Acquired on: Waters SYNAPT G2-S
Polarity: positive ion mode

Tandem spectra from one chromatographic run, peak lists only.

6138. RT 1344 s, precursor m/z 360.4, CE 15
MZ = 91.0, 91.1, 93.6, 268.3, 290.1, 304.3, 311.0, 339.8, 360.4, 360.6
Intensity = 82, 177, 68, 400, 18, 16, 55, 22, 999, 24

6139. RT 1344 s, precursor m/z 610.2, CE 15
MZ = 221.1, 267.0, 268.0, 281.0, 282.0, 355.1, 356.1, 357.1, 401.0, 610.2
Intensity = 459, 392, 122, 346, 110, 999, 213, 132, 141, 216

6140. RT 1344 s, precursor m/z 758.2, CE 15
MZ = 147.1, 207.0, 221.1, 281.0, 282.0, 341.0, 355.1, 429.1, 503.1, 758.2
Intensity = 187, 194, 192, 999, 301, 559, 257, 172, 195, 238

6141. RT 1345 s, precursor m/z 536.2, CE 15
MZ = 73.0, 147.1, 207.0, 221.1, 265.0, 281.0, 282.0, 327.0, 341.0, 415.0
Intensity = 299, 428, 217, 219, 251, 999, 404, 518, 194, 196

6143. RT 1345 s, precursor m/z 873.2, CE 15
MZ = 50.1, 92.0, 203.2, 232.3, 313.6, 339.0, 425.6, 445.0, 489.4, 831.8
Intensity = 802, 777, 939, 802, 982, 785, 743, 862, 999, 879

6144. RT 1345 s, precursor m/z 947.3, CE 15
MZ = 299.6, 343.9, 511.3, 576.4, 593.6, 604.9, 663.4, 712.4, 775.4, 915.4
Intensity = 604, 685, 953, 569, 651, 999, 674, 662, 825, 534

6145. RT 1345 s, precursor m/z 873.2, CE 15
MZ = 311.5, 324.7, 354.1, 378.3, 405.0, 446.0, 484.7, 547.5, 582.3, 848.7
Intensity = 564, 605, 539, 749, 789, 513, 736, 999, 789, 552

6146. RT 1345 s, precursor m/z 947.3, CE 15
MZ = 71.2, 129.0, 270.0, 465.5, 598.0, 622.9, 632.5, 874.1, 906.1, 944.8
Intensity = 416, 734, 408, 918, 469, 347, 632, 428, 999, 500

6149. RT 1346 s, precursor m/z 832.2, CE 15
MZ = 147.1, 221.1, 267.0, 281.0, 282.0, 341.0, 355.1, 356.1, 357.1, 832.2
Intensity = 231, 397, 243, 632, 226, 243, 999, 418, 153, 264

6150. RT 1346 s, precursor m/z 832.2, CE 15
MZ = 207.0, 221.1, 267.0, 281.0, 327.0, 341.0, 355.1, 356.1, 357.1, 832.2
Intensity = 147, 441, 225, 748, 130, 237, 999, 417, 142, 293

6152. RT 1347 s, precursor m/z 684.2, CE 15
MZ = 207.0, 221.1, 267.0, 281.0, 341.0, 342.0, 355.1, 429.1, 430.1, 684.2
Intensity = 375, 313, 286, 279, 999, 256, 417, 679, 253, 219

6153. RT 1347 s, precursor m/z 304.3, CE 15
MZ = 65.0, 91.1, 126.8, 139.8, 143.1, 212.2, 236.7, 269.4, 304.3, 304.3
Intensity = 172, 370, 214, 145, 137, 808, 164, 195, 307, 999

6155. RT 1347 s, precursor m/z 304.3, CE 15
MZ = 91.1, 92.1, 126.4, 149.1, 171.0, 212.2, 212.2, 304.3, 304.3, 304.3
Intensity = 610, 278, 169, 118, 165, 999, 227, 183, 438, 981

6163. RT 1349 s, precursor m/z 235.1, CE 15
MZ = 60.7, 86.2, 105.6, 109.9, 122.7, 131.1, 154.2, 204.8, 207.0, 209.2
Intensity = 442, 673, 999, 469, 476, 496, 598, 523, 456, 530

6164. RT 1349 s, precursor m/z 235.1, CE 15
MZ = 63.7, 74.3, 82.8, 97.8, 108.7, 111.4, 125.0, 132.1, 189.6, 205.7
Intensity = 593, 542, 593, 424, 847, 407, 999, 864, 542, 830

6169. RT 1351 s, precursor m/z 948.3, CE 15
MZ = 244.4, 254.2, 259.4, 276.5, 328.6, 521.9, 767.5, 791.1, 812.4, 848.0
Intensity = 808, 701, 779, 921, 800, 800, 999, 708, 708, 744

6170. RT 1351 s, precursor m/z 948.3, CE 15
MZ = 80.5, 387.6, 439.3, 459.1, 527.1, 690.7, 799.4, 872.4, 881.7, 940.3
Intensity = 401, 436, 387, 429, 401, 570, 612, 999, 514, 422

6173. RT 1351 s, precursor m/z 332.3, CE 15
MZ = 75.0, 91.1, 92.1, 103.2, 185.0, 189.0, 191.0, 240.3, 241.3, 332.3
Intensity = 35, 276, 35, 70, 35, 42, 35, 708, 150, 999

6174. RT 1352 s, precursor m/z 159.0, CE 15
MZ = 64.7, 80.0, 87.0, 87.5, 107.9, 113.8, 119.0, 145.0, 153.1, 159.0
Intensity = 999, 685, 428, 528, 685, 771, 685, 628, 599, 571

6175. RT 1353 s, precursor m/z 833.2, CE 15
MZ = 147.1, 221.1, 267.0, 268.0, 281.0, 282.0, 341.0, 355.1, 356.1, 357.1
Intensity = 301, 352, 309, 273, 999, 224, 369, 855, 482, 465

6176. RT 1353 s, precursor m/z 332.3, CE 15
MZ = 91.1, 92.1, 159.0, 195.0, 203.0, 219.0, 240.3, 241.3, 300.4, 332.3
Intensity = 219, 20, 22, 18, 14, 20, 570, 131, 19, 999

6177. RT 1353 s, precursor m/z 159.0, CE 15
MZ = 117.0
Intensity = 999

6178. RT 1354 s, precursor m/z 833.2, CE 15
MZ = 221.1, 221.1, 267.0, 281.0, 282.0, 283.0, 341.0, 355.1, 356.1, 357.1
Intensity = 384, 277, 267, 844, 230, 245, 267, 999, 322, 239

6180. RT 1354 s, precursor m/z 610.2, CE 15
MZ = 73.0, 147.1, 221.1, 267.0, 281.0, 355.1, 356.1, 356.1, 357.1, 401.0
Intensity = 125, 173, 455, 553, 654, 999, 132, 215, 301, 164

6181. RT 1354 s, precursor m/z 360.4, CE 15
MZ = 91.1, 253.1, 268.3, 268.3, 269.3, 276.0, 328.4, 351.5, 354.9, 360.4
Intensity = 156, 45, 86, 410, 112, 62, 99, 45, 40, 999

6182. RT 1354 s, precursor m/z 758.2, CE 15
MZ = 147.1, 207.0, 281.0, 282.0, 283.0, 341.0, 342.0, 355.1, 415.0, 758.2
Intensity = 213, 235, 999, 301, 272, 333, 183, 208, 215, 278

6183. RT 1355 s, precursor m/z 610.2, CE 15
MZ = 221.1, 267.0, 268.0, 281.0, 327.0, 355.1, 356.1, 357.1, 401.0, 610.2
Intensity = 264, 595, 98, 408, 107, 999, 278, 119, 135, 129

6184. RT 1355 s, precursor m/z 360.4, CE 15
MZ = 58.2, 83.1, 91.1, 92.1, 268.3, 269.3, 272.1, 296.4, 312.2, 360.4
Intensity = 32, 44, 73, 71, 785, 57, 38, 59, 45, 999

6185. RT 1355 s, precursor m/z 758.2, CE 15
MZ = 147.1, 207.0, 221.1, 281.0, 282.0, 283.0, 327.0, 341.0, 415.0, 758.2
Intensity = 263, 187, 159, 999, 296, 138, 142, 422, 233, 230

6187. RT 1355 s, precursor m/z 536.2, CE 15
MZ = 147.1, 156.5, 265.0, 281.0, 282.0, 327.0, 346.8, 367.3, 415.0, 520.3
Intensity = 313, 119, 112, 999, 329, 177, 109, 111, 169, 133

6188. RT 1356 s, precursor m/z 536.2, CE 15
MZ = 147.1, 221.1, 249.0, 265.0, 281.0, 281.0, 282.0, 327.0, 327.0, 415.0
Intensity = 306, 136, 195, 160, 999, 335, 380, 122, 259, 220

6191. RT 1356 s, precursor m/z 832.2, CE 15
MZ = 147.1, 221.1, 281.0, 341.0, 355.1, 356.1, 357.1, 412.4, 429.1, 832.2
Intensity = 120, 343, 677, 164, 999, 248, 167, 113, 183, 395

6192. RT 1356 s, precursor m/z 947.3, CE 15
MZ = 173.3, 191.1, 212.2, 376.5, 630.9, 680.0, 766.4, 880.3, 885.3, 931.7
Intensity = 424, 557, 416, 760, 513, 521, 451, 999, 424, 460

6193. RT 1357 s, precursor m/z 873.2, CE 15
MZ = 179.0, 338.0, 339.0, 403.7, 420.5, 476.0, 486.2, 597.3, 797.3, 821.8
Intensity = 999, 534, 477, 636, 443, 489, 568, 670, 670, 886

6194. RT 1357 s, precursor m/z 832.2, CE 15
MZ = 221.1, 267.0, 281.0, 282.0, 341.0, 355.1, 355.1, 356.1, 357.1, 415.0
Intensity = 751, 203, 952, 198, 303, 481, 999, 524, 198, 220

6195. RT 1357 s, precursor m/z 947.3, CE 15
MZ = 215.0, 251.0, 278.3, 305.2, 537.6, 603.5, 673.4, 713.7, 756.9, 840.7
Intensity = 400, 472, 325, 300, 300, 375, 462, 500, 312, 999

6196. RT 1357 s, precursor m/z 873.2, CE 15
MZ = 288.0, 340.0, 421.5, 444.0, 445.0, 553.0, 554.0, 556.5, 667.3, 871.0
Intensity = 706, 562, 999, 502, 562, 443, 439, 419, 670, 874

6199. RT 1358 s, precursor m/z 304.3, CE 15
MZ = 91.1, 131.0, 137.4, 176.5, 191.7, 212.2, 213.2, 256.2, 282.9, 304.3
Intensity = 345, 120, 131, 128, 177, 384, 106, 77, 80, 999

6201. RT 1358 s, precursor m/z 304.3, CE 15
MZ = 91.1, 92.1, 172.7, 204.1, 212.2, 213.2, 213.4, 240.2, 304.3, 304.7
Intensity = 358, 36, 85, 111, 389, 41, 36, 54, 999, 47

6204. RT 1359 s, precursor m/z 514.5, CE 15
MZ = 97.1, 165.4, 169.3, 240.3, 245.1, 277.1, 422.5, 423.5, 475.1, 514.5
Intensity = 98, 98, 110, 113, 113, 143, 394, 206, 98, 999

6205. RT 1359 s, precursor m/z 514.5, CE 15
MZ = 135.8, 147.7, 240.3, 240.3, 422.5, 423.5, 424.5, 474.7, 514.5, 514.5
Intensity = 49, 53, 140, 68, 298, 56, 56, 53, 69, 999

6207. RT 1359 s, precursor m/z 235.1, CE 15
MZ = 76.7, 77.7, 77.9, 78.2, 136.7, 146.7, 148.7, 193.8, 207.1, 233.4
Intensity = 760, 999, 717, 901, 640, 781, 695, 781, 760, 945

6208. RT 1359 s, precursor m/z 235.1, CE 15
MZ = 68.9, 91.7, 95.0, 104.7, 141.0, 148.0, 151.0, 159.0, 170.8, 175.7
Intensity = 405, 837, 476, 451, 432, 405, 405, 431, 621, 999

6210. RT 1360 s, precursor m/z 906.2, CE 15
MZ = 207.0, 221.1, 222.1, 281.0, 341.0, 355.1, 401.0, 429.1, 431.1, 906.2
Intensity = 232, 568, 232, 473, 639, 716, 263, 999, 258, 536

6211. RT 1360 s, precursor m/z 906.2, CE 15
MZ = 221.1, 222.1, 281.0, 282.1, 341.0, 355.1, 355.1, 356.1, 429.1, 906.2
Intensity = 982, 345, 771, 314, 876, 444, 999, 573, 906, 701

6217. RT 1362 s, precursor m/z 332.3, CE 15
MZ = 59.3, 76.6, 91.1, 138.9, 177.0, 219.0, 240.3, 241.3, 261.1, 332.3
Intensity = 29, 38, 279, 56, 30, 27, 482, 149, 32, 999

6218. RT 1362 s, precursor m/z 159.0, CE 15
MZ = 71.8, 74.2, 97.7, 111.2, 117.0, 117.0, 120.2, 153.1, 156.3, 159.1
Intensity = 581, 514, 425, 380, 678, 999, 559, 514, 374, 757

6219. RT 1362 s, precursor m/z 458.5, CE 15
MZ = 92.1, 186.5, 212.2, 213.2, 268.4, 366.4, 368.4, 371.7, 458.5, 458.5
Intensity = 86, 91, 129, 95, 71, 470, 78, 82, 999, 84

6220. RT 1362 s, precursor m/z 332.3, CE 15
MZ = 91.1, 91.2, 138.9, 155.0, 219.0, 240.3, 241.3, 242.3, 261.1, 332.3
Intensity = 373, 17, 41, 20, 23, 775, 149, 21, 24, 999

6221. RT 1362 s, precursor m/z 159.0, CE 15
MZ = 59.1, 63.0, 101.0, 117.0, 139.3, 139.6, 141.0
Intensity = 333, 227, 999, 363, 439, 515, 227

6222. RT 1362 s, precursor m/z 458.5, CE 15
MZ = 91.1, 92.1, 212.2, 249.1, 290.3, 323.9, 366.4, 366.4, 441.8, 458.5
Intensity = 106, 88, 99, 88, 93, 114, 191, 981, 122, 999

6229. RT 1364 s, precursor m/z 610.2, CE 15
MZ = 147.1, 221.1, 221.1, 267.0, 268.0, 281.0, 355.1, 356.1, 357.1, 401.0
Intensity = 199, 383, 129, 739, 199, 450, 999, 370, 173, 152

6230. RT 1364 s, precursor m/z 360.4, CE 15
MZ = 57.3, 60.0, 71.5, 91.1, 158.5, 224.5, 268.3, 269.3, 350.9, 360.4
Intensity = 52, 65, 53, 170, 62, 48, 632, 104, 73, 999

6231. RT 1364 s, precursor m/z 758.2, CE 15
MZ = 147.1, 221.1, 281.0, 282.0, 341.0, 355.1, 415.0, 429.1, 430.1, 758.2
Intensity = 196, 221, 999, 198, 379, 174, 166, 162, 155, 183

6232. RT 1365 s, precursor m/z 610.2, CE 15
MZ = 147.1, 221.1, 222.1, 267.0, 268.0, 281.0, 282.0, 355.1, 356.1, 401.0
Intensity = 205, 355, 159, 572, 247, 619, 213, 999, 315, 190

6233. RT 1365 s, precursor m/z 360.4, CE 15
MZ = 67.0, 91.1, 163.1, 174.7, 268.3, 269.3, 269.3, 327.0, 360.4, 360.4
Intensity = 75, 420, 43, 65, 607, 69, 63, 43, 999, 460

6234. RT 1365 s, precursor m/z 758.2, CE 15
MZ = 147.1, 207.0, 221.1, 281.0, 282.0, 327.0, 341.0, 429.1, 504.1, 758.2
Intensity = 148, 184, 179, 999, 302, 151, 381, 189, 158, 322

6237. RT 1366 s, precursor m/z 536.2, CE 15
MZ = 73.0, 147.1, 207.0, 215.8, 265.0, 281.0, 282.0, 282.0, 415.0, 530.0
Intensity = 146, 492, 178, 208, 189, 999, 146, 230, 173, 165

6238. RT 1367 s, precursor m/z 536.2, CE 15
MZ = 147.1, 221.1, 249.0, 265.0, 281.0, 282.0, 327.0, 328.0, 329.0, 503.1
Intensity = 271, 147, 101, 169, 999, 144, 106, 117, 161, 116

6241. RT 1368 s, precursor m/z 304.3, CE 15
MZ = 77.3, 91.1, 109.5, 117.6, 122.5, 212.2, 213.2, 230.1, 239.7, 304.3
Intensity = 181, 602, 502, 163, 176, 757, 245, 182, 245, 999

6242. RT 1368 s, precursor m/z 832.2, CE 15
MZ = 207.0, 221.1, 267.0, 281.0, 341.0, 355.1, 356.1, 357.1, 429.1, 832.2
Intensity = 274, 560, 377, 721, 360, 999, 438, 247, 288, 509

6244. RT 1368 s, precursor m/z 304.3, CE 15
MZ = 91.1, 92.1, 157.0, 195.9, 212.2, 213.2, 261.1, 263.0, 285.2, 304.3
Intensity = 199, 88, 81, 77, 664, 73, 94, 45, 130, 999

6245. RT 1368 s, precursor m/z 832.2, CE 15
MZ = 73.0, 221.1, 221.1, 267.0, 281.0, 282.0, 341.0, 355.1, 356.1, 832.2
Intensity = 250, 211, 324, 258, 832, 229, 285, 999, 369, 446

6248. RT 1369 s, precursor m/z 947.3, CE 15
MZ = 75.0, 213.3, 432.3, 520.9, 586.9, 691.3, 840.1, 874.0, 921.0, 947.3
Intensity = 713, 751, 999, 759, 790, 767, 736, 875, 697, 883

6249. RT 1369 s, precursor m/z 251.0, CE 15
MZ = 124.5, 133.4, 159.1, 196.4, 201.0, 209.0, 210.5, 219.8, 228.0, 248.2
Intensity = 735, 584, 433, 471, 509, 490, 999, 528, 886, 716

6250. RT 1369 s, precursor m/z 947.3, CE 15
MZ = 177.1, 444.9, 520.9, 708.3, 746.8, 752.0, 762.0, 846.5, 903.4, 916.9
Intensity = 695, 999, 753, 984, 695, 854, 565, 622, 608, 579

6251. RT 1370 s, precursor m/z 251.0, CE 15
MZ = 90.6, 108.5, 181.0, 181.8
Intensity = 583, 624, 791, 999

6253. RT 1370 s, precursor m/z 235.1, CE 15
MZ = 51.5, 59.4, 62.5, 80.3, 85.0, 89.1, 100.1, 108.8, 112.1, 173.6
Intensity = 776, 999, 631, 601, 747, 582, 611, 572, 757, 776

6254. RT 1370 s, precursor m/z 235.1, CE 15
MZ = 60.2, 104.2, 107.1, 112.6, 126.3, 133.7, 134.1, 139.0, 163.2, 167.1
Intensity = 886, 434, 660, 999, 503, 698, 434, 848, 434, 773

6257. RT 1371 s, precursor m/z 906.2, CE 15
MZ = 207.0, 221.1, 281.0, 341.0, 355.1, 356.1, 429.1, 429.1, 430.1, 431.1
Intensity = 242, 430, 688, 999, 839, 231, 394, 211, 313, 230

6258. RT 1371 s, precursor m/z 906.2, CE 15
MZ = 207.0, 221.1, 281.0, 341.0, 342.0, 355.1, 356.1, 357.1, 429.1, 430.1
Intensity = 214, 658, 759, 736, 420, 999, 279, 297, 757, 330

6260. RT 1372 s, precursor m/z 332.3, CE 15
MZ = 62.6, 91.1, 92.1, 138.9, 150.6, 240.3, 241.3, 241.3, 272.8, 332.3
Intensity = 30, 270, 40, 44, 31, 562, 31, 67, 37, 999

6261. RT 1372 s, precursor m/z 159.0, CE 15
MZ = 60.8, 87.0, 97.1, 102.0, 102.9
Intensity = 424, 787, 545, 999, 605

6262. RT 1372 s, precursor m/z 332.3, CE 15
MZ = 58.1, 91.1, 92.1, 240.3, 241.3, 241.3, 242.3, 271.0, 309.4, 332.3
Intensity = 17, 344, 29, 582, 56, 71, 16, 16, 29, 999

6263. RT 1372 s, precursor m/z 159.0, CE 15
MZ = 58.4, 63.0, 63.0, 67.1, 78.0, 89.0, 109.4, 117.0, 136.1, 149.3
Intensity = 999, 514, 494, 897, 951, 516, 489, 598, 781, 812

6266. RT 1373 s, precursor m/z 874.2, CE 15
MZ = 129.4, 155.7, 186.2, 209.7, 342.1, 649.7, 762.8, 823.1, 836.3, 859.2
Intensity = 999, 694, 812, 701, 666, 590, 812, 618, 645, 757

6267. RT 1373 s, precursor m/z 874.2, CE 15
MZ = 156.4, 287.0, 295.1, 313.5, 391.1, 424.9, 552.1, 717.0, 836.7, 841.6
Intensity = 999, 481, 562, 580, 516, 589, 526, 562, 660, 526

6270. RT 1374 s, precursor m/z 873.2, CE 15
MZ = 75.3, 95.7, 232.4, 232.4, 404.7, 495.1, 757.4, 766.2, 771.1, 867.5
Intensity = 856, 777, 862, 803, 783, 744, 901, 999, 738, 738

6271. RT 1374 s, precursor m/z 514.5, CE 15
MZ = 58.6, 240.3, 241.3, 309.8, 349.8, 422.5, 423.5, 438.9, 465.6, 514.5
Intensity = 76, 373, 79, 73, 96, 430, 425, 65, 109, 999

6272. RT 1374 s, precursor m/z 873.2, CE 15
MZ = 135.0, 148.0, 313.5, 419.5, 444.0, 499.5, 718.5, 728.8, 811.1, 847.8
Intensity = 381, 572, 872, 346, 400, 645, 363, 390, 999, 472

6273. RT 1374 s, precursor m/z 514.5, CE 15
MZ = 91.1, 240.3, 264.8, 279.2, 281.1, 422.5, 423.5, 424.5, 514.4, 514.5
Intensity = 145, 140, 48, 43, 85, 222, 114, 48, 37, 999

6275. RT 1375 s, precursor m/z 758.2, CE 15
MZ = 147.1, 281.0, 282.0, 283.0, 327.0, 341.0, 343.0, 355.1, 415.0, 429.1
Intensity = 235, 999, 305, 138, 130, 345, 141, 143, 176, 209

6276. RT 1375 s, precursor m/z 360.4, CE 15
MZ = 91.1, 92.1, 198.2, 213.3, 220.1, 268.3, 268.3, 269.3, 269.3, 360.4
Intensity = 66, 57, 139, 61, 61, 140, 286, 57, 240, 999

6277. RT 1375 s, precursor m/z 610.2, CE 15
MZ = 221.1, 267.0, 268.0, 281.0, 282.0, 355.1, 356.1, 357.1, 401.0, 415.0
Intensity = 386, 702, 222, 385, 143, 999, 507, 179, 318, 156

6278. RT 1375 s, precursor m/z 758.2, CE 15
MZ = 147.1, 207.0, 221.1, 281.0, 282.0, 341.0, 342.0, 355.1, 415.0, 504.1
Intensity = 375, 158, 335, 999, 195, 552, 202, 209, 159, 143

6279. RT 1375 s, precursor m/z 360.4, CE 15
MZ = 91.1, 128.2, 209.2, 234.8, 250.5, 265.0, 268.2, 268.3, 269.3, 360.4
Intensity = 163, 38, 35, 40, 40, 75, 38, 450, 120, 999

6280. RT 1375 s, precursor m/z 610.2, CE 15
MZ = 147.1, 221.1, 267.0, 281.0, 282.0, 355.1, 356.1, 357.1, 401.0, 610.2
Intensity = 179, 473, 474, 346, 126, 999, 331, 190, 167, 200

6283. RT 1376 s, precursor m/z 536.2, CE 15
MZ = 147.1, 265.0, 281.0, 282.0, 283.0, 327.0, 328.0, 404.6, 408.1, 415.0
Intensity = 159, 132, 999, 321, 129, 146, 145, 127, 117, 246

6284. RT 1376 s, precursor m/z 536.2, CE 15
MZ = 147.1, 207.0, 221.1, 281.0, 282.0, 283.0, 327.0, 328.0, 341.0, 415.0
Intensity = 347, 93, 140, 999, 567, 119, 203, 125, 228, 99

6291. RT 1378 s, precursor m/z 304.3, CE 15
MZ = 72.9, 91.1, 91.3, 92.1, 181.3, 212.2, 213.2, 230.2, 302.2, 304.3
Intensity = 238, 137, 103, 118, 82, 389, 202, 70, 113, 999

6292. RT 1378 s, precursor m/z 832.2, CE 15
MZ = 147.1, 221.1, 267.0, 281.0, 282.0, 355.1, 356.1, 357.1, 415.0, 832.2
Intensity = 335, 675, 499, 922, 242, 999, 726, 242, 211, 389

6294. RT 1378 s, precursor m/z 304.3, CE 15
MZ = 51.5, 91.1, 91.2, 121.7, 212.2, 212.2, 214.2, 230.2, 240.1, 304.3
Intensity = 36, 280, 40, 66, 260, 314, 76, 53, 36, 999

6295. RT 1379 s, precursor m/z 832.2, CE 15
MZ = 147.1, 207.0, 221.1, 267.0, 281.0, 341.0, 355.1, 356.1, 415.0, 832.2
Intensity = 294, 288, 556, 397, 800, 371, 999, 466, 226, 384

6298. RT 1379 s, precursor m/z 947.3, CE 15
MZ = 65.5, 71.8, 92.9, 298.2, 332.5, 711.4, 712.6, 800.5, 840.6, 845.4
Intensity = 382, 999, 360, 371, 375, 344, 378, 431, 556, 360

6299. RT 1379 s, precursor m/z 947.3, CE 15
MZ = 177.1, 244.1, 536.0, 581.8, 622.9, 741.3, 771.6, 783.5, 826.6, 897.4
Intensity = 890, 760, 771, 999, 640, 619, 608, 586, 608, 652

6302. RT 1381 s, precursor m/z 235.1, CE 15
MZ = 64.4, 77.5, 83.9, 89.2, 90.4, 115.6, 125.0, 128.2, 132.2, 156.0
Intensity = 663, 903, 711, 788, 701, 999, 673, 605, 576, 769

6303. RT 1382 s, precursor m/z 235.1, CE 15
MZ = 70.0, 90.2, 103.3, 114.0, 161.6, 180.3, 194.2, 195.0, 201.9, 216.0
Intensity = 448, 740, 706, 637, 517, 413, 896, 396, 999, 431

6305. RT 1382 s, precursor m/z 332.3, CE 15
MZ = 58.1, 90.9, 91.1, 117.8, 138.9, 189.3, 219.0, 240.3, 241.3, 332.3
Intensity = 31, 25, 269, 24, 38, 24, 30, 621, 81, 999

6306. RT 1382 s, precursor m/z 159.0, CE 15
MZ = 84.4, 115.8, 117.0
Intensity = 537, 609, 999

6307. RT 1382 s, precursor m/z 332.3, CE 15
MZ = 91.1, 92.1, 138.9, 191.0, 203.0, 219.0, 240.3, 241.3, 243.4, 332.3
Intensity = 293, 37, 18, 24, 28, 23, 583, 110, 22, 999

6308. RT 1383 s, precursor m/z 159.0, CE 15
MZ = 85.0, 85.3, 91.2, 117.0, 131.0
Intensity = 461, 461, 410, 999, 794

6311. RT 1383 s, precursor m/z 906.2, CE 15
MZ = 147.1, 207.0, 221.1, 281.0, 341.0, 341.0, 355.1, 356.1, 429.1, 906.2
Intensity = 377, 363, 398, 531, 389, 565, 952, 549, 999, 374

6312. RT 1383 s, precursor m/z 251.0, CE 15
MZ = 56.7, 86.2, 156.5, 168.1, 174.1, 190.5, 195.0, 202.0, 232.1, 242.9
Intensity = 434, 582, 890, 500, 391, 739, 478, 608, 695, 999

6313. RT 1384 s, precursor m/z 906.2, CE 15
MZ = 147.1, 221.1, 267.0, 281.0, 341.0, 355.1, 357.1, 429.1, 431.1, 906.2
Intensity = 377, 831, 422, 831, 893, 999, 473, 786, 325, 601

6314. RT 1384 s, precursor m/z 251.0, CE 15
MZ = 77.0, 79.0, 138.9, 139.0, 140.0, 150.1, 186.4, 196.2, 244.1
Intensity = 174, 209, 256, 584, 244, 325, 999, 255, 186

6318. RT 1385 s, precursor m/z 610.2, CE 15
MZ = 73.0, 147.1, 221.1, 267.0, 268.0, 281.0, 355.1, 356.1, 357.1, 401.0
Intensity = 124, 202, 200, 584, 146, 477, 999, 326, 123, 199

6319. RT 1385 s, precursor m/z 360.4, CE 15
MZ = 69.4, 70.4, 91.1, 200.2, 219.5, 268.3, 269.3, 317.9, 344.0, 360.4
Intensity = 20, 27, 243, 22, 38, 392, 151, 19, 17, 999

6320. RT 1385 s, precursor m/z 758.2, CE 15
MZ = 147.1, 221.1, 267.0, 281.0, 282.0, 327.0, 341.0, 342.0, 429.1, 758.2
Intensity = 165, 281, 172, 999, 190, 194, 529, 160, 196, 464

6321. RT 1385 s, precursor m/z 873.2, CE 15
MZ = 162.4, 293.1, 338.0, 342.5, 421.0, 422.0, 476.5, 531.8, 603.5, 823.2
Intensity = 575, 542, 914, 830, 863, 948, 999, 796, 982, 796

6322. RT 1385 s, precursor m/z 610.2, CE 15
MZ = 147.1, 221.1, 267.0, 268.0, 269.0, 281.0, 327.0, 355.1, 356.1, 401.0
Intensity = 180, 453, 465, 146, 137, 410, 161, 999, 411, 159

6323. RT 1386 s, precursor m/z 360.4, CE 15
MZ = 91.1, 92.1, 169.1, 246.0, 268.3, 269.3, 280.7, 303.7, 326.8, 360.4
Intensity = 169, 51, 32, 35, 350, 120, 40, 63, 64, 999

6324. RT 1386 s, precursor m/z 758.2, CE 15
MZ = 147.1, 221.1, 281.0, 282.0, 341.0, 342.0, 355.1, 415.0, 503.1, 758.2
Intensity = 311, 365, 999, 198, 477, 235, 328, 227, 219, 440

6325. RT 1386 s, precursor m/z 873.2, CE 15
MZ = 210.2, 239.7, 390.1, 407.7, 416.5, 419.5, 473.6, 528.5, 674.6, 831.1
Intensity = 944, 680, 692, 516, 538, 933, 560, 714, 593, 999

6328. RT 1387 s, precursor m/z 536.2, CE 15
MZ = 147.1, 221.1, 265.0, 281.0, 282.0, 283.0, 327.0, 327.0, 341.0, 416.7
Intensity = 487, 279, 278, 999, 228, 211, 137, 206, 143, 141

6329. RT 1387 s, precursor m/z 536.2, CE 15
MZ = 147.1, 223.1, 249.0, 265.0, 281.0, 282.0, 283.0, 327.0, 341.0, 521.0
Intensity = 167, 99, 104, 213, 999, 328, 137, 80, 78, 117

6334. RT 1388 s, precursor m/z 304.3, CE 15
MZ = 91.1, 118.9, 212.1, 212.2, 213.2, 252.9, 271.3, 279.5, 304.3, 304.3
Intensity = 811, 161, 173, 445, 424, 185, 185, 140, 999, 410

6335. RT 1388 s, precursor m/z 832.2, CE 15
MZ = 147.1, 221.1, 267.0, 281.0, 282.0, 283.0, 355.1, 356.1, 401.0, 832.2
Intensity = 189, 304, 224, 736, 243, 131, 999, 306, 163, 226

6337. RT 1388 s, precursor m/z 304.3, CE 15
MZ = 58.1, 60.4, 91.1, 92.1, 107.0, 113.1, 212.2, 213.2, 231.1, 304.3
Intensity = 165, 109, 582, 116, 169, 207, 999, 102, 109, 724
